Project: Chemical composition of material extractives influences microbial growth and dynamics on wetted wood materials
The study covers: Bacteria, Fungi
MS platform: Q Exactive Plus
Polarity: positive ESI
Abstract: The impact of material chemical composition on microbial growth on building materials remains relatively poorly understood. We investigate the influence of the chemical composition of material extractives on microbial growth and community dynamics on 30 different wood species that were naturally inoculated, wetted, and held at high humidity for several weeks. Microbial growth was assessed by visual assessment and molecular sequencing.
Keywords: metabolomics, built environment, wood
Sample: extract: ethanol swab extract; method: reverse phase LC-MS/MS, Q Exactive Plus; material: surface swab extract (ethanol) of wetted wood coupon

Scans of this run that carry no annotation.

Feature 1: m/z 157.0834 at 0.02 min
56.9650 (29), 69.0697 (17), 70.9417 (5), 72.9369 (14), 74.9376 (23), 78.9970 (27), 95.9731 (17), 97.0648 (10), 97.9534 (5), 106.9917 (20), 111.9683 (43), 113.9635 (35), 114.9652 (6), 115.9640 (100), 121.1007 (4), 139.0752 (4), 139.1115 (6), 157.0835 (93)

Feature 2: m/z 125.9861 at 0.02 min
56.9648 (7), 67.0540 (5), 67.9349 (32), 72.8746 (3), 79.0541 (7), 81.0332 (8), 81.0696 (38), 84.9376 (15), 84.9596 (100), 85.0644 (4), 85.9452 (17), 89.9394 (6), 108.9611 (28), 109.0283 (18), 109.0650 (7), 109.1011 (9), 110.9530 (4)

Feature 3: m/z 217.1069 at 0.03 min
55.0543 (6), 69.0699 (14), 83.0490 (25), 89.0594 (6), 101.0595 (12), 111.0439 (54), 111.1167 (8), 114.9838 (5), 128.9502 (5), 130.9789 (9), 132.9941 (6), 155.0700 (100), 156.0733 (6), 158.9737 (11), 173.0806 (85), 176.9846 (11), 199.0950 (8), 217.1062 (61)

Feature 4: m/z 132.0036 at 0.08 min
72.9370 (100), 73.0646 (4), 73.9375 (2), 75.0259 (6), 78.9988 (8), 79.9967 (3), 86.0598 (1), 86.9526 (2), 87.0440 (3), 88.0040 (9), 89.0017 (6), 90.9476 (8), 105.0697 (8), 113.9635 (72), 114.9651 (2), 115.9639 (19), 117.9594 (10), 127.9792 (4)

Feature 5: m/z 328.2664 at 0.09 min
75.0259 (43), 78.0102 (3), 98.9841 (86), 117.0731 (4), 117.9620 (3), 125.0315 (2), 172.8618 (4), 189.8762 (3), 190.8724 (33), 208.8831 (29), 217.8713 (5), 218.8671 (55), 236.8771 (30), 245.8659 (5), 246.8621 (100), 264.8727 (33), 278.8907 (4), 286.2183 (5)

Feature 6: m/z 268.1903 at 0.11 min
57.0699 (5), 80.0593 (4), 98.9840 (36), 111.9203 (5), 113.9640 (6), 157.0349 (5), 177.0906 (73), 195.1018 (100), 223.0428 (5)

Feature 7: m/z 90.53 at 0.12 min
53.9142 (1), 56.9650 (100), 61.0073 (9), 65.0386 (10), 70.0125 (8), 70.9803 (3), 72.0808 (12), 72.0842 (2), 72.9371 (36), 79.0176 (3), 83.0505 (1)

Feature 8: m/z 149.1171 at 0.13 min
59.0493 (50), 72.9371 (8), 73.0647 (100), 89.9398 (14), 90.9032 (7), 93.0333 (5), 96.0329 (6), 104.0086 (16), 105.0325 (7), 105.9627 (4), 112.9555 (6), 113.9637 (20), 121.0283 (29), 121.0391 (4), 122.0189 (13), 130.9663 (22), 131.9297 (15), 132.0035 (48)

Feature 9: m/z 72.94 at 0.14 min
50.3287 (50), 55.0544 (100), 60.4150 (48), 72.9369 (81)

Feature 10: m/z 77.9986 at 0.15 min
54.3856 (2), 56.6625 (2), 56.9650 (6), 58.0935 (2), 61.0108 (33), 62.0186 (3), 63.9978 (100)

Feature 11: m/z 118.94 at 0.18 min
56.9425 (24), 56.9650 (8), 58.0652 (4), 70.0127 (7), 72.9370 (40), 74.9527 (11), 75.0260 (9), 77.0228 (3), 78.9982 (3), 88.0043 (7), 90.9476 (17), 91.0541 (100), 100.1118 (3), 102.0129 (10), 108.9612 (4), 113.9637 (25), 115.9639 (17), 118.9427 (10)

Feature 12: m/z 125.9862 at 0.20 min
67.0543 (13), 67.9349 (28), 72.9370 (15), 79.0540 (15), 80.9927 (7), 81.0335 (10), 81.0698 (43), 83.0488 (5), 84.9375 (15), 84.9596 (100), 85.9455 (27), 89.9398 (19), 90.9031 (11), 108.9612 (32), 109.0282 (22), 109.0647 (14), 109.1013 (17), 113.9637 (15)

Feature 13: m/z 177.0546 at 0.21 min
55.9347 (7), 72.9371 (8), 89.9399 (4), 96.9609 (26), 97.9687 (13), 107.9503 (4), 113.9636 (40), 114.9716 (9), 117.9346 (11), 118.0316 (4), 128.9506 (25), 130.9668 (4), 130.9782 (4), 135.9452 (7), 141.9585 (20), 149.0232 (100), 150.0263 (6), 158.9611 (4)

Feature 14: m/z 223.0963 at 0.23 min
56.9425 (3), 72.9370 (5), 73.0647 (1), 88.0756 (2), 97.9686 (24), 111.9683 (2), 113.9635 (50), 127.9790 (3), 137.9640 (3), 139.9627 (2), 140.9611 (2), 141.9353 (1), 141.9584 (55), 149.0231 (100), 150.0266 (5), 159.9687 (3), 177.0544 (8), 182.9619 (1)

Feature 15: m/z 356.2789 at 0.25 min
103.0546 (1), 118.0775 (21), 133.0644 (2), 133.1014 (3), 135.0805 (3), 150.0673 (2), 159.0804 (3), 159.1169 (2), 160.1242 (5), 161.0958 (100), 162.0998 (2), 175.1118 (6), 176.1194 (36), 177.0907 (45), 178.0944 (2), 249.1845 (87), 250.1891 (9), 268.0769 (2)

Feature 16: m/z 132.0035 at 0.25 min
72.9370 (100), 73.0646 (1), 73.9375 (2), 75.0260 (2), 78.9988 (4), 79.9965 (2), 86.9527 (2), 87.0439 (1), 88.0042 (5), 89.0019 (2), 90.9476 (7), 98.9612 (1), 105.0699 (2), 113.9635 (74), 114.9656 (3), 115.9639 (11), 117.9594 (6), 127.9792 (4)

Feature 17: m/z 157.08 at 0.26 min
54.9471 (8), 56.9651 (19), 69.0699 (7), 70.9417 (14), 72.9371 (26), 73.9375 (8), 74.9377 (20), 78.9970 (16), 93.0699 (8), 95.9734 (42), 97.0647 (7), 106.9920 (11), 111.9683 (100), 113.9636 (39), 114.9658 (19), 115.9641 (87), 139.9634 (15), 157.0835 (42)

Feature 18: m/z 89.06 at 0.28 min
56.9649 (28), 61.0285 (100), 70.0651 (31), 72.0444 (67), 72.0805 (29), 72.9371 (45), 89.0596 (22)

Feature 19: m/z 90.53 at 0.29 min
56.9650 (100), 61.0073 (7), 65.0386 (13), 70.0125 (15), 70.9803 (4), 72.0806 (13), 72.9371 (87), 79.0178 (8)

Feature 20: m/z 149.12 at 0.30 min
59.0494 (56), 72.9371 (20), 73.0648 (100), 89.9398 (28), 90.9029 (5), 93.0333 (3), 96.0332 (3), 104.0085 (11), 105.0333 (8), 112.9558 (8), 113.9637 (45), 121.0282 (30), 121.0646 (5), 122.0193 (14), 130.9665 (37), 131.0490 (3), 131.9298 (17), 132.0036 (34)

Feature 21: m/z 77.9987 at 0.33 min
50.0550 (2), 50.6310 (2), 52.3633 (2), 56.9648 (15), 61.0108 (38), 62.0185 (3), 63.9978 (100), 64.0899 (3), 66.3656 (2)

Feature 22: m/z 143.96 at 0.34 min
55.0543 (4), 61.0075 (6), 62.9292 (8), 70.0126 (6), 84.9375 (4), 84.9596 (100), 85.9457 (5), 97.1011 (5), 100.1121 (5), 102.0127 (4), 103.9555 (55), 104.0085 (15), 108.9612 (4), 113.9637 (4), 121.9660 (19), 122.0191 (13), 126.9719 (6), 131.9618 (4)

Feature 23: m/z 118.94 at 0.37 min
56.9425 (49), 56.9649 (4), 70.0126 (4), 72.9371 (75), 74.9528 (17), 75.0258 (11), 76.9326 (4), 77.0226 (4), 78.9984 (11), 88.0042 (18), 90.9476 (32), 91.0542 (100), 92.0573 (4), 100.9567 (5), 102.0129 (13), 113.9636 (36), 115.9639 (31), 118.9424 (16)

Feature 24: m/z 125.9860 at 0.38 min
67.0541 (5), 67.9348 (35), 71.9291 (8), 72.9370 (19), 79.0540 (12), 80.9926 (5), 81.0336 (17), 81.0697 (33), 84.9374 (15), 84.9596 (100), 85.9452 (27), 89.9397 (29), 90.9030 (9), 108.9614 (25), 109.0282 (22), 109.0648 (10), 109.1011 (13), 113.9635 (13)

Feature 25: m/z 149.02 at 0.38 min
59.0494 (27), 72.9371 (12), 73.0647 (55), 88.9320 (3), 89.9398 (12), 90.9031 (3), 96.0331 (5), 104.0085 (4), 105.0324 (4), 107.9503 (3), 112.9554 (5), 113.9636 (19), 121.0283 (15), 122.0191 (5), 130.9664 (19), 131.9295 (6), 132.0034 (15), 149.0232 (100)

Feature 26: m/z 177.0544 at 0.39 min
55.9347 (7), 70.9579 (5), 72.9370 (10), 89.9398 (6), 96.9608 (33), 97.9686 (23), 107.9503 (6), 113.9635 (72), 114.9714 (10), 117.9346 (16), 128.9505 (34), 130.9662 (10), 130.9787 (6), 135.9453 (11), 141.9585 (31), 149.0231 (100), 150.0266 (6), 158.9611 (5)

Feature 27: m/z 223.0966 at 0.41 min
56.9424 (5), 72.9370 (8), 73.0647 (2), 88.0757 (2), 96.9718 (2), 97.9686 (42), 111.9680 (3), 113.9635 (86), 127.9791 (5), 131.9739 (2), 137.9640 (5), 139.9634 (3), 140.9612 (4), 141.9585 (100), 149.0231 (98), 150.0264 (5), 159.9689 (4), 177.0544 (9)

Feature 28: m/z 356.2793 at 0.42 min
118.0776 (19), 133.1012 (2), 135.0803 (2), 147.1171 (2), 159.0805 (7), 159.1171 (2), 160.1246 (7), 161.0959 (100), 162.0997 (6), 175.1121 (7), 176.1193 (34), 177.0908 (48), 177.1232 (3), 178.0944 (3), 249.1846 (98), 250.1878 (9), 286.1954 (2), 288.0571 (2)

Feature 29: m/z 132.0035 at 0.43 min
72.9371 (100), 73.0648 (1), 73.9376 (2), 75.0261 (2), 78.9989 (5), 79.9967 (2), 86.9528 (2), 87.0442 (1), 88.0042 (8), 89.0019 (4), 90.9477 (8), 98.9615 (1), 105.0701 (2), 113.9637 (71), 114.9660 (3), 115.9640 (15), 117.9595 (7), 127.9792 (4)

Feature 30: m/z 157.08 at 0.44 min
54.9471 (6), 56.9650 (6), 69.0699 (7), 70.9418 (15), 72.9370 (15), 73.9376 (6), 74.9377 (13), 78.9969 (8), 93.0698 (5), 95.9733 (24), 106.9917 (9), 111.9682 (100), 113.9635 (24), 114.9658 (9), 115.9639 (56), 125.9837 (7), 139.9631 (11), 157.0835 (27)

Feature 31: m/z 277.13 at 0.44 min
111.0078 (4), 113.9638 (6), 115.0388 (26), 129.0182 (24), 133.0497 (4), 139.0027 (4), 157.0494 (100), 158.0535 (2), 173.8694 (8), 179.8801 (9), 189.0209 (13), 190.8724 (4), 195.9126 (5), 207.0316 (5), 213.9224 (7), 217.8591 (4), 235.8700 (32), 253.8806 (12)

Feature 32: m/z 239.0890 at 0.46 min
59.0492 (25), 77.0384 (4), 91.0541 (7), 105.0333 (100), 113.9638 (20), 119.0855 (4), 129.8350 (4), 149.0595 (5), 156.9548 (5), 157.9521 (5), 162.9692 (7), 163.0753 (98), 175.0050 (4), 193.0172 (5), 193.9311 (5), 196.8047 (4), 198.0211 (24), 239.0879 (31)

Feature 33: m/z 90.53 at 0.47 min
56.9651 (67), 61.0074 (7), 65.0386 (11), 70.0125 (9), 70.9803 (2), 71.9399 (2), 72.0441 (2), 72.0807 (10), 72.9371 (100), 79.0178 (2), 85.9465 (1)

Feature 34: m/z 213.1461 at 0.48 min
83.9298 (5), 84.9596 (41), 85.9451 (5), 92.9663 (6), 108.9613 (12), 110.9769 (12), 113.9403 (18), 113.9637 (31), 125.9641 (6), 125.9863 (6), 126.9719 (16), 128.9501 (4), 131.9297 (100), 131.9506 (11), 141.0006 (5), 149.9409 (4), 154.9668 (39), 213.1461 (19)

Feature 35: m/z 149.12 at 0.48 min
59.0493 (55), 71.9293 (6), 72.9371 (20), 73.0647 (100), 84.9596 (6), 89.9398 (32), 104.0084 (14), 105.0330 (10), 107.9504 (6), 112.9557 (9), 113.9404 (8), 113.9636 (32), 121.0282 (31), 122.0190 (12), 130.9663 (53), 131.0490 (6), 131.9297 (14), 132.0034 (39)

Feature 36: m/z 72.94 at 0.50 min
53.2851 (16), 55.0543 (36), 72.9370 (100)

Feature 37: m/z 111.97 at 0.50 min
56.9650 (51), 61.0074 (40), 67.0543 (27), 69.0696 (11), 70.0126 (56), 70.9418 (81), 71.9402 (44), 78.9989 (63), 79.0177 (15), 79.9966 (62), 80.9952 (11), 88.0041 (100), 89.0018 (68), 95.0488 (13), 97.9533 (11), 98.9614 (23), 100.9565 (13), 111.9680 (13)

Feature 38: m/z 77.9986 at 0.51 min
50.8163 (3), 51.5309 (3), 55.7638 (4), 56.3969 (3), 56.9650 (6), 61.0109 (34), 62.0188 (6), 63.9979 (100), 68.1182 (5), 69.2551 (4), 74.9260 (4)

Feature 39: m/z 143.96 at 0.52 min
55.0544 (4), 61.0073 (6), 62.9291 (8), 70.0124 (8), 71.0489 (4), 79.0177 (4), 84.9374 (3), 84.9596 (100), 85.9453 (7), 97.1010 (6), 99.0439 (3), 102.0129 (4), 103.9554 (55), 104.0085 (16), 108.9612 (6), 121.9659 (18), 122.0190 (13), 126.9717 (8)

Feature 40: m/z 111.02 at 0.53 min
56.9650 (48), 61.0074 (43), 68.9934 (23), 70.0126 (46), 70.9417 (29), 72.9370 (100), 77.9986 (91), 78.9988 (63), 79.0176 (15), 79.9966 (27), 82.9964 (23), 83.9967 (11), 87.0039 (69), 88.0041 (84), 89.0018 (34), 90.9476 (27), 97.9684 (12), 98.9611 (22)

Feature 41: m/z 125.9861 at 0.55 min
56.9648 (5), 67.0541 (5), 67.9349 (33), 72.9371 (18), 79.0540 (14), 80.9925 (5), 81.0333 (13), 81.0697 (32), 84.9375 (17), 84.9595 (100), 85.9453 (25), 89.9397 (26), 107.0851 (4), 107.9504 (4), 108.9612 (29), 109.0282 (13), 109.0646 (12), 109.1009 (16)

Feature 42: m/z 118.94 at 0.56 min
56.9425 (35), 58.0651 (4), 70.0127 (3), 72.9371 (54), 74.9528 (14), 75.0258 (9), 76.9328 (3), 77.0226 (4), 78.9987 (9), 88.0040 (9), 90.9475 (22), 91.0541 (100), 92.0576 (3), 100.9566 (3), 102.0125 (7), 113.9637 (25), 115.9639 (27), 118.9429 (15)

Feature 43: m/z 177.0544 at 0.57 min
55.9347 (8), 70.9579 (5), 72.9371 (9), 89.9399 (6), 96.9609 (37), 97.9687 (17), 107.9503 (7), 113.9637 (53), 114.9717 (11), 117.9348 (16), 128.9507 (37), 130.9666 (6), 130.9782 (5), 135.9453 (12), 141.9585 (26), 149.0233 (100), 150.0266 (6), 158.9613 (5)

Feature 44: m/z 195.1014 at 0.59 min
72.9371 (12), 81.0334 (16), 83.9298 (6), 85.9454 (7), 89.0598 (5), 108.9613 (8), 109.0284 (5), 109.9587 (10), 112.9664 (4), 113.9406 (13), 113.9636 (100), 125.9641 (5), 126.9719 (9), 131.9507 (6), 153.9481 (4), 154.9665 (9), 163.0750 (17), 177.0911 (6)

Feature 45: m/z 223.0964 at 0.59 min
56.9426 (2), 72.9371 (5), 88.0756 (2), 97.9687 (26), 111.9682 (2), 113.9637 (52), 127.9794 (3), 137.9641 (4), 138.9721 (1), 139.9632 (2), 140.9613 (2), 141.9585 (61), 149.0233 (100), 150.0267 (4), 159.9453 (1), 159.9689 (3), 177.0545 (8), 182.9618 (2)

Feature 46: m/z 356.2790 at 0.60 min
79.0133 (1), 86.0085 (2), 118.0775 (22), 133.0649 (2), 133.1012 (2), 157.9784 (2), 159.0807 (2), 160.1246 (8), 161.0959 (100), 175.1120 (3), 176.1197 (38), 177.0909 (48), 178.0950 (2), 249.1846 (100), 250.1891 (9)

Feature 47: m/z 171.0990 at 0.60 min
69.0700 (6), 72.9371 (34), 84.9595 (5), 88.9320 (9), 89.9398 (25), 96.9610 (8), 98.9612 (5), 99.9478 (12), 107.0855 (5), 109.9587 (5), 112.9559 (16), 113.9636 (12), 128.9507 (20), 129.9590 (23), 130.0079 (5), 130.9664 (100), 148.9772 (7), 171.0992 (7)

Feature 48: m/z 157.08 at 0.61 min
54.9472 (6), 56.9651 (6), 69.0699 (7), 70.9418 (13), 72.9371 (15), 74.9375 (15), 78.9971 (10), 93.0698 (5), 95.9734 (21), 106.9918 (8), 111.9683 (100), 113.9637 (21), 114.9653 (8), 115.9641 (65), 125.9841 (6), 139.1117 (6), 139.9633 (12), 157.0835 (33)

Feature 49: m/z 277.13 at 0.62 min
105.0180 (4), 111.0072 (7), 113.9635 (7), 115.0389 (27), 129.0182 (22), 133.0492 (5), 139.0023 (4), 157.0495 (100), 158.0528 (2), 173.8701 (4), 179.8801 (5), 189.0210 (9), 195.9111 (8), 197.8899 (4), 207.0316 (6), 213.9224 (9), 235.8700 (22), 253.8806 (8)

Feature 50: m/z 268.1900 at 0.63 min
98.9841 (31), 113.9635 (7), 115.9594 (12), 161.0955 (9), 177.0905 (61), 188.9524 (7), 195.1013 (100)

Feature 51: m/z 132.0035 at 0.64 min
72.9370 (100), 73.0646 (2), 73.9374 (2), 75.0260 (2), 78.9988 (7), 79.9965 (3), 86.9527 (3), 88.0040 (7), 89.0017 (3), 90.9475 (9), 98.9614 (1), 104.9632 (1), 105.0696 (3), 113.9635 (71), 114.9662 (2), 115.9639 (15), 117.9593 (8), 127.9790 (4)

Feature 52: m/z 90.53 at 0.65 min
50.0014 (1), 56.9650 (85), 60.9576 (1), 61.0074 (9), 64.0027 (1), 65.0386 (12), 70.0125 (14), 70.9803 (3), 72.0807 (9), 72.9370 (100), 79.0179 (2), 79.8925 (1), 86.9526 (1)

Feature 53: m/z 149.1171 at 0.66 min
59.0494 (54), 71.9293 (5), 72.9371 (18), 73.0648 (100), 80.9927 (5), 87.0439 (3), 89.9398 (27), 90.9032 (3), 104.0086 (14), 105.0332 (6), 112.9555 (9), 113.9638 (27), 121.0284 (33), 122.0190 (11), 130.9664 (36), 131.0490 (3), 131.9297 (8), 132.0035 (37)

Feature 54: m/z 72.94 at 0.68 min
51.0475 (16), 55.0544 (54), 55.4027 (22), 58.7845 (16), 59.8612 (20), 72.9370 (100)

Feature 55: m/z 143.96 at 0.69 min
55.0544 (3), 61.0074 (5), 62.9292 (6), 70.0125 (6), 81.0697 (4), 83.0854 (3), 84.9376 (3), 84.9596 (100), 85.9454 (6), 97.1013 (6), 102.0129 (4), 103.9555 (42), 104.0085 (12), 108.9613 (5), 121.9661 (13), 122.0192 (11), 126.9719 (6), 131.9617 (4)

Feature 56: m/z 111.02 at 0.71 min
56.9651 (56), 61.0075 (56), 68.9936 (24), 69.0700 (9), 70.0126 (70), 70.9418 (22), 72.9371 (78), 77.9988 (68), 78.9989 (65), 79.0178 (24), 79.9967 (25), 82.9967 (12), 87.0040 (53), 88.0042 (100), 89.0019 (33), 90.9476 (19), 97.9684 (10), 98.9614 (21)

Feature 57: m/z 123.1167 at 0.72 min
56.9650 (42), 61.0074 (85), 70.0126 (100), 70.9804 (1), 77.0202 (5), 79.0177 (37), 79.0540 (5), 81.0698 (7), 86.0255 (4), 88.0229 (2), 95.0489 (10), 95.0853 (2), 123.1164 (2)

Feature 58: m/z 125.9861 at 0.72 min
56.9650 (7), 67.0542 (15), 67.9349 (40), 72.9370 (9), 79.0542 (23), 81.0335 (24), 81.0699 (56), 83.0491 (8), 84.9375 (23), 84.9596 (100), 85.9453 (32), 89.9398 (28), 108.0449 (6), 108.9615 (29), 109.0284 (31), 109.0647 (20), 109.1010 (28), 111.0205 (16)

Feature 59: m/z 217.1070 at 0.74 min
69.0700 (11), 83.0491 (24), 89.0594 (6), 96.9610 (6), 101.0596 (10), 111.0441 (46), 111.1165 (7), 114.9839 (6), 130.9791 (12), 132.9949 (14), 155.0702 (100), 156.0738 (6), 158.9737 (16), 173.0809 (85), 174.0845 (5), 176.9845 (20), 199.0966 (8), 217.1068 (64)

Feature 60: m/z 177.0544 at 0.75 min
55.9346 (7), 70.9578 (5), 72.9371 (7), 89.9398 (6), 96.9609 (36), 97.9687 (11), 107.9503 (8), 113.9636 (41), 114.9715 (9), 117.9346 (18), 128.9506 (35), 130.9788 (5), 135.9452 (13), 141.9584 (17), 149.0232 (100), 150.0265 (5), 158.9612 (6), 159.9455 (4)

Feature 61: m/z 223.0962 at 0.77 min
56.9423 (2), 72.9370 (3), 97.9686 (18), 111.9681 (1), 113.9636 (34), 127.9791 (2), 137.9640 (4), 138.9721 (1), 139.9629 (2), 140.9616 (1), 141.9585 (42), 148.1463 (1), 149.0231 (100), 149.9070 (1), 150.0266 (4), 159.9689 (2), 177.0544 (8), 182.9619 (1)

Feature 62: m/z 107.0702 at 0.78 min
56.9650 (16), 70.9418 (29), 72.9371 (48), 77.0384 (8), 77.9986 (31), 79.0543 (65), 80.0490 (9), 85.0067 (8), 87.0041 (15), 89.9398 (10), 91.0541 (100), 93.0575 (7), 105.0700 (33)

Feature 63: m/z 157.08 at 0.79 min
56.9650 (11), 69.0699 (13), 70.9417 (12), 72.9370 (15), 73.9373 (5), 74.9376 (19), 78.9969 (13), 93.0696 (7), 95.9734 (23), 97.0646 (6), 106.9921 (15), 111.9682 (91), 113.9636 (25), 114.9645 (10), 115.9639 (100), 139.1113 (8), 139.9633 (9), 157.0835 (51)

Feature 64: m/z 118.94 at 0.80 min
56.9424 (24), 56.9649 (5), 58.0653 (3), 61.0074 (3), 70.0125 (3), 72.9371 (40), 74.9527 (5), 75.0260 (8), 78.9991 (6), 88.0041 (13), 90.9476 (15), 91.0542 (100), 92.0578 (4), 100.9566 (4), 102.0129 (11), 113.9634 (16), 115.9640 (28), 118.9428 (13)

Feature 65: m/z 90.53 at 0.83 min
56.9650 (100), 60.9577 (1), 61.0074 (7), 62.0238 (4), 65.0386 (6), 70.0125 (12), 70.9803 (5), 71.0290 (6), 72.0807 (6), 72.9370 (44), 78.0368 (1), 79.0178 (6), 82.0136 (8)

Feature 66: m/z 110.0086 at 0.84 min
56.9650 (76), 61.0075 (93), 68.9935 (22), 70.0126 (100), 72.9371 (75), 77.0202 (7), 77.9987 (72), 78.9989 (26), 79.0178 (38), 82.9964 (12), 85.0067 (6), 86.0256 (7), 87.0040 (51), 88.0041 (32), 90.9476 (18), 94.0118 (6), 97.9687 (10), 98.9612 (8)

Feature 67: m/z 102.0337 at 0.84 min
56.9650 (100), 58.0653 (2), 60.0445 (3), 60.9578 (4), 61.0074 (39), 62.0239 (3), 70.0126 (46), 70.9804 (7), 71.0290 (2), 74.0599 (2), 74.0964 (6), 77.0203 (2), 79.0178 (16), 82.0135 (3), 83.0490 (2), 84.9596 (18), 86.0255 (2)

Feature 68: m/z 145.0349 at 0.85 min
56.9651 (2), 62.9292 (2), 68.9822 (3), 82.0137 (8), 84.9596 (100), 85.9454 (2), 85.9630 (3), 86.9926 (2), 100.0242 (2), 100.0757 (3), 103.9555 (14), 104.0085 (13), 108.9613 (2), 110.0086 (30), 121.9660 (5), 122.0191 (12), 126.9719 (2), 128.0191 (8)

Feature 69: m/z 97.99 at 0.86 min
55.9345 (3), 56.9650 (100), 61.0072 (3), 68.9935 (15), 70.0125 (4), 70.9416 (5), 70.9804 (6), 71.9401 (5), 72.9371 (96), 77.9987 (49), 78.9970 (2), 79.0540 (2), 81.0699 (8), 82.9964 (10), 85.0063 (3), 87.0039 (40), 90.9476 (32), 94.0117 (4)

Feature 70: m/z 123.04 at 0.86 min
56.9650 (44), 61.0074 (95), 68.9821 (4), 70.0125 (100), 70.9804 (3), 77.0203 (7), 79.0178 (32), 81.0698 (2), 82.0136 (10), 83.0145 (1), 86.0255 (5), 86.9927 (4), 88.0231 (2), 95.0489 (1), 100.0243 (3)

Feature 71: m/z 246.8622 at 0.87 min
84.9596 (42), 157.0539 (6), 164.9452 (19), 172.9051 (7), 188.9186 (10), 201.0800 (8), 204.9213 (11), 205.9199 (6), 206.9162 (100), 219.0912 (9), 222.9334 (11), 223.9293 (21), 224.9279 (47), 238.9419 (5)

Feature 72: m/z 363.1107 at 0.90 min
50.0185 (5), 63.9603 (5), 65.0255 (7), 84.9595 (26), 149.0231 (7), 198.9386 (7), 214.9171 (100), 216.9508 (15), 232.9279 (13), 269.8453 (7), 308.7979 (7)

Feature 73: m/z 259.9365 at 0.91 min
84.0091 (3), 84.9595 (27), 84.9959 (6), 129.0221 (21), 147.0329 (17), 173.0482 (99), 190.9436 (18), 191.0588 (72), 194.9733 (5), 199.9410 (17), 200.9368 (33), 208.9549 (5), 217.9519 (14), 218.9469 (20), 219.0535 (100), 219.8971 (7), 220.0573 (4), 236.9516 (5)

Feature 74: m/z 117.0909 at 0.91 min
56.9650 (43), 58.9608 (2), 58.9979 (2), 59.0494 (4), 70.0651 (2), 72.0806 (2), 73.0120 (5), 75.0260 (14), 82.0136 (100), 88.0755 (5), 89.0595 (3), 91.0228 (6), 96.0335 (3), 98.9612 (2), 100.0242 (22), 100.9909 (10), 105.0384 (2), 114.0401 (3)
